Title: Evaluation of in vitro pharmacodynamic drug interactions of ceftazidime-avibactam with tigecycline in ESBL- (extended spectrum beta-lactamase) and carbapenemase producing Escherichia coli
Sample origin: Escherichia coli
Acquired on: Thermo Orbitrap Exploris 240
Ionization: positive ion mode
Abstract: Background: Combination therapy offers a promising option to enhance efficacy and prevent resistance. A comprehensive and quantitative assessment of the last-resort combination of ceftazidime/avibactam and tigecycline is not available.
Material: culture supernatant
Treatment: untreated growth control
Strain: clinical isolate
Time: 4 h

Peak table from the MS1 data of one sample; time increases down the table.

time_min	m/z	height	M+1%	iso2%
10.84	428.261	1.9e6	18	-
10.84	372.237	8.0e5	-	-
10.85	330.177	1.9e6	13	-
10.85	403.229	1.1e6	23	-
10.85	744.351	7.2e5	36	-
10.85	359.240	6.9e5	-	-
10.85	175.119	5.1e5	-	-
10.87	457.240	4.7e6	20	-
10.87	562.271	7.1e5	-	-
10.88	346.183	1.7e6	-	-
10.88	414.198	1.3e6	-	-
10.88	290.134	5.1e5	-	-
10.90	267.101	3.9e6	13	-
10.90	343.172	2.2e6	16	-
10.91	288.194	1.3e6	-	-
10.91	297.108	1.2e6	-	-
10.91	495.078	9.0e5	-	-
10.93	148.057	3.3e6	-	-
10.93	148.065	2.5e6	-	-
10.93	375.223	1.9e6	-	-
10.93	556.319	1.4e6	34	-
10.93	148.066	1.2e6	-	-
10.93	290.209	1.1e6	-	-
10.93	148.054	9.2e5	-	-
10.93	131.047	5.2e5	-	-
10.95	218.125	3.7e6	6	-
10.95	131.034	1.6e6	-	-
10.95	476.282	1.5e6	26	-
10.95	153.077	1.5e6	-	-
10.95	228.417	7.2e5	-	-
10.95	451.266	6.3e5	-	-
10.96	149.057	2.1e6	-	-
10.96	260.187	1.4e6	-	-
10.96	85.028	1.1e6	-	-
10.96	301.150	5.0e5	-	-
10.98	86.096	4.8e6	-	-
10.98	502.298	1.0e6	21	-
10.99	243.170	5.4e6	14	-
10.99	244.129	1.2e6	-	-
10.99	295.178	9.8e5	-	-
10.99	277.154	8.2e5	-	-
10.99	65.050	7.9e5	-	-
11.01	72.081	3.1e6	-	-
11.01	261.194	3.0e6	-	-
11.01	129.102	1.9e6	-	-
11.01	519.385	1.8e6	-	-
11.01	428.261	1.5e6	23	-
11.01	282.178	9.6e5	-	-
11.02	456.208	1.3e6	27	-
11.02	177.087	1.1e6	-	-
11.02	748.372	6.9e5	49	-
11.02	104.053	5.6e5	-	-
11.02	74.060	5.6e5	-	-
11.04	528.313	6.1e6	26	4
11.04	299.100	1.4e6	-	-
11.04	361.701	9.9e5	38	-
11.04	514.298	9.8e5	26	-
11.04	246.181	9.2e5	-	-
11.06	499.298	4.5e6	24	5
11.06	488.307	1.9e6	18	-
11.06	376.171	1.7e6	24	-
11.06	122.083	8.5e5	-	-
11.06	442.229	7.1e5	16	-
11.06	546.240	6.4e5	-	-
11.06	559.380	6.3e5	-	-
11.07	409.244	6.4e6	20	3
11.07	343.234	2.2e6	15	-
11.07	415.193	1.6e6	19	-
11.07	737.357	6.3e5	38	-
11.07	201.087	5.7e5	-	-
11.09	458.297	2.5e6	20	-
11.09	260.160	2.2e6	-	-
11.09	610.282	1.4e6	32	-
11.09	485.308	1.2e6	-	-
11.09	612.345	9.8e5	43	-
11.09	584.266	7.2e5	-	-
11.09	447.738	5.2e5	33	-
11.10	331.234	4.5e6	16	-
11.10	302.171	4.3e6	13	-
11.10	362.155	1.3e6	15	-
11.10	203.139	1.1e6	11	-
11.10	122.079	9.0e5	-	-
11.10	116.069	7.9e5	-	-
11.10	189.087	7.4e5	-	-
11.10	529.334	6.2e5	29	-
11.12	319.140	5.3e6	17	-
11.12	618.323	3.0e6	38	8
11.12	446.243	2.0e6	16	8
11.12	354.115	1.2e6	13	11
11.12	568.272	8.8e5	26	-
11.12	357.224	5.4e5	-	-
11.13	446.735	3.6e6	41	-
11.13	90.055	2.9e6	-	-
11.13	499.250	1.3e6	26	-
11.13	543.240	8.6e5	30	-
11.13	469.277	6.1e5	-	-
11.13	423.260	5.3e5	39	-
11.15	412.171	5.4e6	20	-
11.15	70.065	4.3e6	-	-
11.15	104.070	2.8e6	-	-
11.15	343.161	1.9e6	20	-
11.15	219.097	1.2e6	-	-
11.16	150.058	3.7e6	-	-
11.16	190.118	2.7e6	7	-
11.16	390.211	1.8e6	37	-
11.16	389.239	1.5e6	19	-
11.16	324.119	1.0e6	18	-
11.16	354.177	8.1e5	20	-
11.16	473.282	6.9e5	-	-
11.16	173.092	6.5e5	-	-
11.16	566.773	5.9e5	-	-
11.18	72.081	4.2e6	-	-
11.18	368.146	5.6e5	-	-
11.19	603.334	1.8e6	35	6
11.19	242.186	1.7e6	13	-
11.19	231.097	5.2e5	-	-
11.21	282.179	8.2e5	-	-
11.22	289.200	3.2e6	6	-
11.22	375.223	3.0e6	22	-
11.22	274.212	2.5e6	15	-
11.22	625.293	6.3e5	26	-
11.24	575.398	6.8e5	35	-
11.27	207.097	5.5e5	-	-
11.29	625.340	6.1e6	29	4
11.29	70.065	4.6e6	-	-
11.29	342.177	4.2e6	13	-
11.29	376.171	3.8e6	17	-
11.29	313.174	3.1e6	29	-
11.29	201.087	2.9e6	6	-
11.29	317.218	1.9e6	20	-
11.29	387.187	1.7e6	21	8
11.29	604.281	1.3e6	31	-
11.29	225.123	9.5e5	-	-
11.29	690.402	9.1e5	33	-
11.30	334.179	2.7e6	28	-
11.30	260.160	9.9e5	-	-
11.30	388.182	7.8e5	18	-
11.30	240.098	7.6e5	-	-
11.30	665.360	7.3e5	38	-
11.32	321.192	1.1e6	29	-
11.33	375.206	2.2e6	21	-
11.33	601.341	1.8e6	26	-
11.33	584.339	1.4e6	31	-
11.33	667.351	9.7e5	27	-
11.33	410.164	6.1e5	-	-
11.33	156.149	6.0e5	-	-
11.35	746.382	1.3e6	38	12
11.35	375.235	1.1e6	18	-
11.36	641.376	1.4e6	39	9
11.36	255.134	5.8e5	-	-
11.36	472.203	5.7e5	-	-
11.39	558.324	2.7e6	27	6
11.39	486.292	1.7e6	22	-
11.39	451.229	5.8e5	25	-
11.41	218.113	1.5e6	10	-
11.41	241.079	1.5e6	-	-
11.42	320.145	6.8e5	13	-
11.42	417.245	6.4e5	-	-
11.42	256.142	5.3e5	-	-
11.44	72.081	4.0e6	-	-
11.44	440.237	1.1e6	-	-
11.44	74.060	5.8e5	-	-
11.44	237.134	5.6e5	-	-
11.45	476.282	6.1e6	21	3
11.45	403.229	4.8e6	19	3
11.45	278.153	1.2e6	12	-
11.45	156.077	7.6e5	-	-
11.45	277.127	7.4e5	-	-
11.45	501.230	5.4e5	-	-
11.47	312.166	8.4e5	-	-
11.47	402.245	8.1e5	22	-
11.47	408.222	7.7e5	36	-
11.47	600.261	5.8e5	26	-
11.49	485.235	2.0e6	23	-
11.49	260.208	1.5e6	-	-
11.49	356.192	1.2e6	14	-
11.49	376.171	7.7e5	-	-
11.49	369.249	6.1e5	-	-
11.49	558.251	5.2e5	-	-
11.50	70.065	4.0e6	-	-
11.50	517.225	7.6e5	21	-
11.52	472.214	1.0e6	32	-
11.52	440.166	1.0e6	-	-
11.52	373.244	8.4e5	21	-
11.52	296.109	7.8e5	-	-
11.52	802.843	5.3e5	49	-
11.53	150.058	3.7e6	-	-
11.53	542.256	1.8e6	26	-
11.53	643.352	6.7e5	36	-
11.53	84.081	6.1e5	-	-
11.53	601.793	5.7e5	-	-
11.55	86.096	6.0e6	-	-
11.55	519.386	5.6e6	26	4
11.55	282.178	2.1e6	17	-
11.55	541.368	1.1e6	-	-
11.55	564.238	6.8e5	-	-
11.55	632.335	5.8e5	33	-
11.56	118.086	4.9e6	-	-
11.56	261.194	3.1e6	7	-
11.56	602.325	1.6e6	-	-
